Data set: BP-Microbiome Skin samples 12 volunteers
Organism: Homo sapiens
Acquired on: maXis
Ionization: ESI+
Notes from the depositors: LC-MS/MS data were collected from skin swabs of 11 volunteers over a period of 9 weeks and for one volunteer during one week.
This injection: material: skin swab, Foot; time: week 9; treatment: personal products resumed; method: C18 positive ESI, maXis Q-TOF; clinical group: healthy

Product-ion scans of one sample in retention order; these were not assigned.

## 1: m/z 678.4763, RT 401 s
```text
> 678.4690/100
> 133.0853/99
> 111.0743/80
> 578.4492/69
> 265.1434/63
> 674.3685/62
> 341.1967/59
> 97.0670/57
> 140.0670/55
> 190.1256/53
> 261.2701/52
> 301.2134/52
> 424.2520/50
> 619.4907/50
> 253.1944/50
> 400.1278/49
> 611.3389/49
> 234.1632/48
> 259.1601/48
> 281.7353/47
> 121.0607/46
> 124.0824/45
> 463.2330/45
> 606.2770/45
> 177.1115/44
> 648.3634/44
> 347.2106/43
> 404.3019/43
> 561.3370/43
> 247.2044/41
> 283.1652/41
> 255.1371/41
> 434.7823/41
> 464.2690/41
> 184.0730/40
> 440.9136/40
```

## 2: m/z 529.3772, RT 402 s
```text
> 241.1379/100
> 519.5128/81
> 121.1066/72
> 439.2621/68
> 101.0604/65
> 281.2317/65
> 261.1126/62
> 145.0919/59
> 523.3394/59
> 133.0912/58
> 271.1525/56
> 521.3767/54
> 171.0998/53
> 243.1796/53
> 343.1346/53
> 452.8353/53
> 89.0624/52
> 427.1723/52
> 140.0694/51
> 182.0665/50
> 238.1345/50
> 385.1706/50
> 435.7776/50
> 191.1411/49
> 481.3859/48
> 164.1485/47
> 278.8863/47
> 201.1322/46
> 221.1294/46
> 527.4403/46
> 339.2497/45
> 82.1121/44
> 527.3386/44
> 213.1213/43
> 228.2389/43
> 252.1074/43
```

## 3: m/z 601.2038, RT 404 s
```text
> 601.2036/100
> 133.0865/23
> 233.0784/17
> 177.1101/16
> 229.0777/13
> 583.5766/11
> 155.1078/11
> 209.1526/11
> 502.8301/11
> 415.2773/10
> 204.7714/10
> 301.1395/10
> 428.8177/10
> 234.0904/10
> 283.2657/10
> 185.1373/9
> 193.0865/9
> 275.1313/9
> 127.1123/9
> 599.4009/9
> 279.1521/9
> 345.2850/9
> 522.1762/9
> 146.0922/9
> 149.0596/9
> 534.3019/9
> 595.4305/9
> 397.2423/8
> 101.0596/8
> 233.0392/8
> 297.1768/8
> 337.1113/8
> 173.1263/8
> 265.1857/8
> 281.7155/8
> 491.2233/8
```

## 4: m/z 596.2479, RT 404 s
```text
> 163.0750/100
> 149.0596/90
> 164.0780/34
> 105.0347/28
> 150.0610/22
> 328.7075/21
> 89.8823/16
> 171.1233/16
> 399.1475/16
> 243.1208/16
> 162.9690/15
> 163.1594/15
> 369.1324/15
> 416.3054/15
> 221.1169/15
> 479.2819/14
> 313.1989/14
> 315.3062/14
> 318.2074/14
> 400.1360/14
> 593.8793/13
> 140.0671/13
> 193.0851/12
> 305.2117/12
> 558.4492/12
> 95.0835/12
> 125.0942/11
> 331.8904/11
> 341.1047/11
> 161.8517/11
> 209.0922/11
> 294.2506/11
> 316.2954/11
> 111.0806/11
> 194.0822/11
> 578.2965/11
```

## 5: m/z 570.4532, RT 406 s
```text
> 89.0585/100
> 553.4300/66
> 570.4570/65
> 269.0647/59
> 418.3071/57
> 127.1144/56
> 472.7713/55
> 312.8996/53
> 262.9242/52
> 375.2620/50
> 261.2090/49
> 217.1595/46
> 304.0768/45
> 255.2164/44
> 354.2518/44
> 202.1257/44
> 316.0583/43
> 567.3436/43
> 488.3588/42
> 113.1306/41
> 130.9417/40
> 161.1190/40
> 441.2098/40
> 385.1910/40
> 431.2206/40
> 199.1018/39
> 383.1804/38
> 353.2162/36
> 133.0868/36
> 177.1009/36
> 235.0644/36
> 312.2495/36
> 357.2777/36
> 508.3186/36
> 538.3434/36
> 548.4314/34
```

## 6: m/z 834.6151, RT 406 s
```text
> 834.6130/100
> 817.5958/55
> 395.1804/50
> 333.2169/46
> 259.1504/45
> 133.0853/44
> 747.5114/43
> 135.0998/41
> 347.2637/41
> 105.0714/40
> 134.1089/40
> 347.1378/40
> 325.1775/39
> 734.3409/39
> 798.9906/38
> 598.3732/36
> 832.4736/36
> 321.1643/36
> 607.3932/34
> 818.6078/34
> 251.1991/34
> 551.1255/34
> 197.1152/33
> 751.5441/33
> 827.4074/33
> 227.1170/32
> 382.2354/32
> 511.2809/32
> 782.5670/32
> 483.3373/31
> 493.3267/31
> 513.1570/31
> 690.0955/30
> 365.1322/29
> 167.1059/29
> 225.1112/28
```

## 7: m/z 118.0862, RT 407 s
```text
> 118.0879/100
> 81.2998/39
```

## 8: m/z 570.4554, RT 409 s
```text
> 570.4571/100
> 553.4229/28
> 309.2044/18
> 536.8317/18
> 133.0856/17
> 273.2219/17
> 333.1880/17
> 230.1559/16
> 513.8509/16
> 371.2277/16
> 178.1129/16
> 450.2373/16
> 495.2892/15
> 421.1172/15
> 535.3497/15
> 554.4330/14
> 177.1062/14
> 403.3391/14
> 435.1180/14
> 209.1237/14
> 297.8692/14
> 435.2798/14
> 362.9211/13
> 531.1631/13
> 241.1904/12
> 351.2724/12
> 523.7897/12
> 538.3412/12
> 555.3268/12
> 254.2139/12
> 353.2088/11
> 533.2819/11
> 385.2769/11
> 403.7265/11
> 474.8527/11
> 533.3323/11
```

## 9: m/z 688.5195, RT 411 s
```text
> 688.5193/100
> 133.0883/65
> 635.4077/52
> 344.3147/49
> 199.1215/46
> 89.0651/39
> 212.1386/39
> 201.1548/38
> 163.1186/36
> 309.1974/36
> 103.0739/35
> 184.0703/35
> 204.0096/35
> 373.2297/34
> 489.1192/34
> 284.2635/34
> 294.1924/34
> 323.2805/34
> 685.4974/34
> 276.2071/33
> 465.2953/32
> 685.4298/32
> 365.2058/32
> 495.3644/31
> 227.1770/30
> 366.3033/30
> 547.3149/30
> 311.2071/29
> 365.2539/29
> 504.3109/29
> 121.0388/28
> 306.3308/28
> 653.9178/28
> 387.2304/28
> 565.0733/28
> 546.2643/27
```

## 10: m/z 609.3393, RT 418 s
```text
> 609.3392/100
> 607.3207/11
> 221.1219/10
> 95.0874/8
> 177.1301/8
> 215.1460/8
> 606.3978/8
> 262.0419/8
> 269.1856/7
> 423.1842/7
> 421.2521/7
> 269.1497/7
> 607.4224/7
> 325.2028/7
> 427.3656/7
> 145.0513/7
> 366.2958/7
> 265.1403/6
> 85.1003/6
> 155.0706/6
> 254.7436/6
> 450.2713/6
> 202.0326/6
> 420.0004/6
> 157.8306/6
> 267.1347/6
> 330.2085/6
> 373.2107/6
> 169.1190/6
> 427.1972/6
> 551.3359/6
> 344.8123/6
> 191.1769/5
> 263.1617/5
> 601.4703/5
> 140.0718/5
```

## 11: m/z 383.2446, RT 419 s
```text
> 107.0710/100
> 374.7944/31
> 309.2638/27
> 121.0956/24
> 275.2531/24
> 311.2807/24
> 199.1214/23
> 292.9254/22
> 239.2308/22
> 174.9120/21
> 199.1439/21
> 381.2994/20
> 381.3499/20
> 127.0741/17
> 303.2929/17
> 359.2456/17
> 187.0286/16
> 364.3123/15
> 299.2569/14
> 304.3022/14
```

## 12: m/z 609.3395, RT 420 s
```text
> 609.3400/100
> 607.3223/66
> 264.0179/35
> 175.1538/34
> 607.4370/33
> 242.1111/31
> 285.1790/30
> 340.2094/28
> 191.1107/28
> 591.4151/28
> 474.7917/26
> 447.2934/26
> 337.3299/25
> 602.8793/24
> 325.2137/24
> 539.1459/23
> 279.1882/23
> 589.3574/23
> 201.1659/23
> 297.2175/23
> 161.1315/22
> 145.1014/22
> 414.2469/22
> 594.5616/21
> 439.2784/21
> 607.4061/21
> 351.2312/20
> 425.3210/20
> 573.3822/20
> 607.4762/20
> 392.3046/19
> 397.2615/19
> 602.5865/19
> 606.3987/19
> 371.2389/19
> 475.3073/19
```

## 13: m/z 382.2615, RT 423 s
```text
> 239.2361/100
> 125.1296/40
> 133.0863/40
> 140.0692/40
> 240.2402/36
> 146.0247/36
> 256.2558/35
> 209.0746/34
> 328.6601/33
> 382.2624/33
> 125.0918/31
> 157.0994/31
> 363.3071/31
> 251.0950/31
> 235.1374/26
> 323.2730/26
> 344.2325/26
> 325.1486/25
> 107.0716/22
> 144.0329/22
> 187.0243/22
> 324.3246/22
> 365.2725/17
> 246.9385/17
> 303.8998/9
```

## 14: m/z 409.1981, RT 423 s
```text
> 409.2003/100
> 229.0773/18
> 407.2306/16
> 263.1658/15
> 407.2547/15
> 114.0946/14
> 325.2740/13
> 358.2701/13
> 179.1037/13
> 165.1227/10
> 107.0880/9
> 321.1676/9
> 229.0984/8
> 407.2403/8
```

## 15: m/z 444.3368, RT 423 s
```text
> 444.3361/100
> 347.3196/29
> 348.3222/29
> 139.1475/27
> 191.1162/27
> 439.7576/26
> 207.1046/25
> 133.0840/25
> 425.3783/24
> 203.1415/23
> 96.0083/22
> 411.3146/22
> 425.3465/22
> 220.9430/22
> 117.0888/21
> 403.1870/21
> 441.0383/21
> 243.0740/21
> 421.1838/21
> 293.1225/21
> 299.2119/20
> 289.2452/20
> 149.1327/19
> 331.2166/19
> 410.2791/19
> 211.1262/19
> 82.9898/18
> 314.1948/18
> 333.2493/18
> 364.3383/18
> 442.3251/18
> 151.0950/18
> 442.8018/17
> 342.2694/16
> 313.2195/15
> 313.1913/14
```

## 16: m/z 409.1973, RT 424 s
```text
> 409.1982/100
> 169.1084/14
> 163.1058/11
> 237.1873/9
> 258.7248/8
> 407.2849/8
> 295.2501/7
> 142.0951/7
> 156.1416/7
> 249.1740/7
> 271.0573/7
> 209.1120/7
> 213.0195/6
> 365.2535/5
> 239.1722/5
> 327.2885/5
> 373.2563/3
> 373.3331/3
> 373.3023/2
> 262.8015/1
```

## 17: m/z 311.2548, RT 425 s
```text
> 283.1649/100
> 217.0832/95
> 293.2042/92
> 246.2331/83
> 79.0536/82
> 183.1220/80
> 259.8739/78
> 237.1015/72
> 257.1412/72
> 269.1298/65
> 209.1149/63
> 293.1701/63
> 293.2722/52
> 297.2380/51
> 309.3510/49
> 212.1529/46
> 208.1645/35
```

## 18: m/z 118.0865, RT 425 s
```text
> 118.0867/100
> 118.1026/28
```

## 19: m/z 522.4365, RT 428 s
```text
> 145.1226/100
> 146.1267/52
> 505.4136/29
> 245.0526/23
> 164.0824/22
> 184.0703/20
> 283.1854/20
> 434.3514/20
> 217.1779/19
> 503.8691/18
> 80.9508/18
> 507.4050/18
> 133.0819/18
> 299.2502/17
> 155.1052/17
> 162.1325/17
> 453.2247/17
> 500.0078/16
> 207.1049/16
> 285.1222/15
> 509.4036/15
> 121.1001/15
> 131.0828/15
> 177.1224/15
> 289.2339/15
> 197.0595/15
> 235.0646/15
> 248.9140/15
> 363.8345/15
> 487.3509/15
> 502.8523/15
> 465.2248/14
> 89.0586/14
> 434.9482/14
> 488.3810/14
> 271.2639/13
```

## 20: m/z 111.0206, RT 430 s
```text
> 79.0183/100
> 100.0310/67
> 88.0242/50
> 108.9746/11
```

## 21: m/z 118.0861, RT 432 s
```text
> 118.0857/100
> 116.9749/37
> 118.0330/18
```

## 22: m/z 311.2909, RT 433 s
```text
> 293.2861/100
> 137.0066/69
> 187.0598/66
> 102.0652/62
> 83.0859/60
> 135.1145/60
> 131.0828/57
> 283.2688/54
> 309.2323/50
> 223.2035/46
> 288.7014/44
> 93.0667/43
> 237.2334/41
> 241.2243/35
> 137.0648/31
> 114.0968/26
> 277.1825/24
```

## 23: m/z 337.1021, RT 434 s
```text
> 319.2717/100
> 99.0809/92
> 320.2884/73
> 217.1478/72
> 89.0586/69
> 303.2522/68
> 318.2708/68
> 271.0999/61
> 150.1346/55
> 151.0959/54
> 245.1893/54
> 263.2723/51
> 335.2302/41
> 220.9283/32
> 211.1176/18
```

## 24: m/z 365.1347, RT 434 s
```text
> 365.1370/100
> 109.0722/75
> 190.0103/61
> 283.1684/58
> 93.0705/54
> 253.0898/50
> 340.1765/48
> 234.0383/47
> 142.9376/46
> 158.9662/42
> 140.0622/40
> 151.1521/36
> 280.8915/36
> 363.2770/34
> 219.2120/30
> 252.8179/28
> 243.1019/14
> 208.9569/6
```

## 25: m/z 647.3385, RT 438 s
```text
> 647.3372/100
> 527.3848/17
> 595.5562/10
> 455.3217/9
> 395.3701/9
> 567.3768/8
> 265.1790/7
> 584.1141/7
> 317.2185/7
> 528.3897/7
> 187.0814/7
> 239.0833/7
> 289.2691/7
> 492.1265/7
> 603.4070/7
> 543.3734/6
> 645.4173/6
> 109.1032/6
> 302.0869/6
> 367.3007/6
> 277.2057/6
> 390.2404/6
> 392.2418/6
> 210.1339/5
> 629.4056/5
> 278.1564/5
> 404.1060/5
> 177.1115/5
> 197.1348/5
> 615.4744/5
> 645.2842/5
> 219.1149/5
> 430.1397/5
> 231.1432/5
> 626.4218/5
> 337.1001/5
```

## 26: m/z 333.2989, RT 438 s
```text
> 149.0587/100
> 150.0603/44
> 141.1112/38
> 89.0605/37
> 199.2084/36
> 151.1014/35
> 240.2650/34
> 169.1163/33
> 90.0934/31
> 244.8377/25
> 331.3001/24
> 150.9835/14
> 295.7014/6
```

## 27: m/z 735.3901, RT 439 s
```text
> 735.3930/100
> 410.2151/17
> 615.4371/16
> 655.5034/16
> 733.4379/15
> 345.9129/14
> 666.3237/13
> 158.9688/12
> 136.1238/12
> 733.4745/12
> 333.1698/11
> 451.1869/11
> 730.4030/11
> 331.2892/11
> 570.8102/11
> 652.3276/10
> 667.4377/10
> 731.4671/10
> 437.2270/10
> 363.2014/10
> 367.2778/10
> 413.3252/10
> 617.3993/9
> 635.4596/9
> 173.1183/9
> 196.1312/9
> 178.1633/9
> 155.0680/9
> 444.1753/9
> 612.4107/9
> 463.1174/8
> 539.3309/8
> 227.2069/8
> 234.0689/8
> 616.4584/8
> 718.4341/8
```

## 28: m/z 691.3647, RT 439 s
```text
> 691.3651/100
> 571.4132/25
> 383.2196/20
> 337.1112/17
> 675.4536/14
> 639.4502/14
> 153.0941/13
> 670.9401/13
> 417.2306/12
> 365.1477/12
> 337.2646/12
> 411.3555/12
> 648.6015/12
> 425.3297/12
> 572.4201/12
> 619.3523/12
> 550.4401/11
> 293.2148/11
> 171.9799/10
> 673.4294/10
> 689.4152/10
> 117.0761/10
> 434.2561/10
> 590.4301/10
> 243.1194/10
> 591.4255/10
> 627.3430/10
> 220.9256/10
> 258.1722/10
> 298.9923/10
> 675.7425/10
> 123.1122/10
> 241.0670/10
> 253.0016/10
> 477.2037/10
> 612.4771/10
```

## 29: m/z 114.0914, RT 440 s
```text
> 114.0906/100
> 96.0786/21
```

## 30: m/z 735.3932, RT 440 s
```text
> 735.3906/100
> 615.4346/22
> 733.2698/21
> 733.4744/17
> 273.9355/16
> 712.8454/16
> 182.1363/15
> 97.1043/15
> 255.1753/15
> 242.8450/14
> 551.4106/14
> 227.1248/14
> 291.1929/14
> 537.4079/14
> 275.9099/13
> 513.7295/13
> 201.1577/13
> 428.2825/13
> 502.1081/13
> 733.5096/12
> 190.1613/12
> 414.8667/12
> 533.3051/11
> 222.1209/11
> 391.2191/11
> 555.1186/11
> 633.4372/11
> 302.1631/11
> 416.2364/11
> 195.1221/10
> 295.2129/10
> 329.2122/10
> 513.3736/10
> 317.0382/10
> 479.2817/10
> 535.3591/10
```

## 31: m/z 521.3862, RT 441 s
```text
> 521.3837/100
> 512.8708/58
> 513.3706/57
> 515.3484/56
> 209.1152/43
> 254.1348/43
> 364.3315/42
> 199.1216/41
> 265.1686/40
> 383.7452/40
> 415.2677/40
> 285.2815/39
> 308.2301/39
> 135.0799/38
> 414.7817/37
> 139.1557/37
> 168.1020/37
> 243.1518/37
> 391.3410/37
> 406.2707/37
> 432.2990/37
> 286.7122/36
> 329.3133/36
> 89.0577/35
> 102.0693/35
> 212.1532/34
> 277.1695/34
> 127.0697/34
> 507.4991/34
> 439.3373/33
> 513.9909/33
> 195.1193/33
> 365.1743/32
> 415.7742/32
> 519.3635/32
> 406.2482/32
```

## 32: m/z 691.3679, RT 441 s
```text
> 691.3629/100
> 337.1040/39
> 591.4352/31
> 590.4591/25
> 339.2389/22
> 161.0712/20
> 571.4130/20
> 397.1868/19
> 610.4548/19
> 587.5451/18
> 183.0980/18
> 433.0971/17
> 635.4584/17
> 589.4355/16
> 363.4290/16
> 125.0965/16
> 388.2170/16
> 123.1166/15
> 479.3427/15
> 165.0565/15
> 311.2914/15
> 237.1478/15
> 245.1304/15
> 302.0387/15
> 189.1210/14
> 215.1256/14
> 93.0687/14
> 283.1085/14
> 623.4307/14
> 383.2936/13
> 677.4664/13
> 427.3944/13
> 500.1146/13
> 572.6074/13
> 653.4455/13
> 689.4400/13
```

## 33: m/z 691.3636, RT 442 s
```text
> 691.3620/100
> 139.1158/44
> 157.1444/44
> 240.1079/43
> 111.0449/42
> 429.2619/41
> 466.3228/41
> 228.1307/40
> 537.3614/40
> 255.2291/39
> 290.8298/39
> 469.3153/38
> 227.1349/37
> 297.0531/36
> 261.1896/34
> 465.3231/34
> 185.1208/33
> 253.2133/33
> 314.2901/33
> 391.2424/33
> 177.1167/32
> 378.3433/32
> 297.1833/31
> 191.1026/31
> 199.0962/31
> 547.6821/31
> 450.3469/30
> 468.1361/30
> 231.1159/30
> 313.3076/30
> 414.3321/30
> 659.4805/30
> 505.2262/29
> 243.1237/28
> 423.2125/28
> 329.0785/27
```

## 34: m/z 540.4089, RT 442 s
```text
> 523.4264/100
> 537.3587/96
> 353.2946/84
> 482.3282/84
> 508.3230/83
> 211.0224/80
> 170.1986/76
> 390.2953/74
> 133.0879/73
> 171.1725/73
> 342.4168/73
> 538.4080/73
> 229.1256/72
> 307.1906/72
> 524.4495/72
> 538.4402/72
> 357.2138/68
> 257.1541/67
> 111.0889/66
> 490.8660/66
> 131.1078/65
> 200.9546/65
> 498.3685/63
> 399.2930/61
> 479.3466/61
> 183.1732/60
> 515.2847/60
> 182.0932/59
> 347.0193/59
> 448.4000/59
> 538.3536/59
> 537.3061/57
> 81.0348/55
> 339.2569/55
> 231.0585/54
> 495.1961/54
```

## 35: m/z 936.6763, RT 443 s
```text
> 936.6788/100
> 467.5126/75
> 197.2464/71
> 127.1502/67
> 416.3374/59
> 760.8481/58
> 481.3072/56
> 469.0441/55
> 319.1759/54
> 120.0827/54
> 413.2726/54
> 450.7309/54
> 507.2166/54
> 654.4413/54
> 241.2520/52
> 423.2084/52
> 536.1363/52
> 666.9857/52
> 177.1074/51
> 329.2300/50
> 133.0777/49
> 251.1550/48
> 292.1977/48
> 495.3244/46
> 371.2199/46
> 634.7382/46
> 327.2024/45
> 785.4056/45
> 97.0983/44
> 311.3017/44
> 425.3253/44
> 737.3552/44
> 930.4460/44
> 187.0897/43
> 933.2618/42
> 174.8620/41
```

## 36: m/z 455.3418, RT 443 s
```text
> 446.8415/100
> 293.2827/84
> 333.7324/82
> 133.0846/73
> 340.2206/66
> 89.0586/63
> 449.3191/61
> 123.0812/60
> 199.1242/60
> 439.3495/60
> 97.0650/59
> 252.1704/59
> 447.8277/56
> 425.8174/54
> 169.0982/53
> 280.8883/53
> 166.9902/52
> 313.2091/52
> 398.2489/52
> 153.1259/50
> 419.1979/50
> 448.3326/50
> 455.3356/50
> 185.1317/47
> 371.2199/47
> 123.1143/46
> 183.1059/44
> 221.1415/44
> 230.0413/44
> 352.3574/44
> 435.2050/44
> 222.1503/42
> 255.0640/39
> 286.2712/39
> 341.7770/37
> 369.2500/37
```

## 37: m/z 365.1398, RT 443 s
```text
> 221.0022/100
> 90.0273/94
> 140.1423/90
> 165.0896/82
> 191.0696/79
> 195.0608/75
> 250.0913/72
> 111.0763/70
> 363.2430/63
> 239.1293/48
> 351.2127/42
> 363.2809/34
> 331.2241/22
```

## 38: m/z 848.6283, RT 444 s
```text
> 848.6273/100
> 177.1116/21
> 807.9983/20
> 97.1022/19
> 319.9895/19
> 398.2288/18
> 691.3174/18
> 405.2853/18
> 215.1806/17
> 131.0963/16
> 111.1161/16
> 395.3777/16
> 161.1163/15
> 89.0615/15
> 133.0825/15
> 135.1028/15
> 285.2796/15
> 631.3366/15
> 737.1550/15
> 448.3197/15
> 569.1344/15
> 87.0514/15
> 277.1293/15
> 293.2029/14
> 277.0267/14
> 308.2226/14
> 802.7930/14
> 845.5690/14
> 269.9358/13
> 299.9310/13
> 402.3093/13
> 844.5519/13
> 237.1046/13
> 808.9871/13
> 501.0388/13
> 639.4492/13
```

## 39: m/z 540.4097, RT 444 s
```text
> 540.4034/100
> 349.7573/56
> 523.3934/52
> 524.4217/51
> 282.2591/49
> 523.4522/46
> 117.0888/46
> 249.0673/45
> 256.1571/44
> 342.2767/44
> 243.1452/43
> 327.2057/43
> 495.3860/43
> 376.8095/41
> 373.2677/40
> 101.0894/39
> 135.1120/39
> 208.1759/39
> 139.1555/39
> 202.0945/38
> 538.6151/38
> 171.0996/37
> 89.0623/36
> 219.1648/36
> 538.4352/36
> 233.1753/35
> 519.1769/35
> 299.1844/34
> 397.7767/34
> 439.3283/33
> 537.3656/33
> 122.1061/32
> 271.2045/32
> 507.3594/31
> 418.3148/30
> 97.1041/29
```

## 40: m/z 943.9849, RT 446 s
```text
> 943.9910/100
> 139.0758/46
> 317.2077/45
> 207.0989/44
> 265.2111/38
> 219.0589/35
> 941.6789/35
> 218.9118/34
> 361.1544/34
> 462.7577/34
> 921.9997/33
> 780.0493/33
> 614.2909/31
> 376.2386/31
> 698.4022/31
> 617.6112/30
> 314.2230/30
> 395.3777/30
> 459.2024/29
> 503.1236/29
> 406.8477/28
> 912.5833/28
> 227.1288/28
> 304.1563/28
> 860.4379/28
> 226.9507/27
> 233.1936/27
> 293.2484/27
> 338.1299/27
> 377.1955/27
> 334.1935/27
> 392.8796/27
> 285.8339/26
> 403.2230/26
> 739.4291/26
> 454.3844/26
```
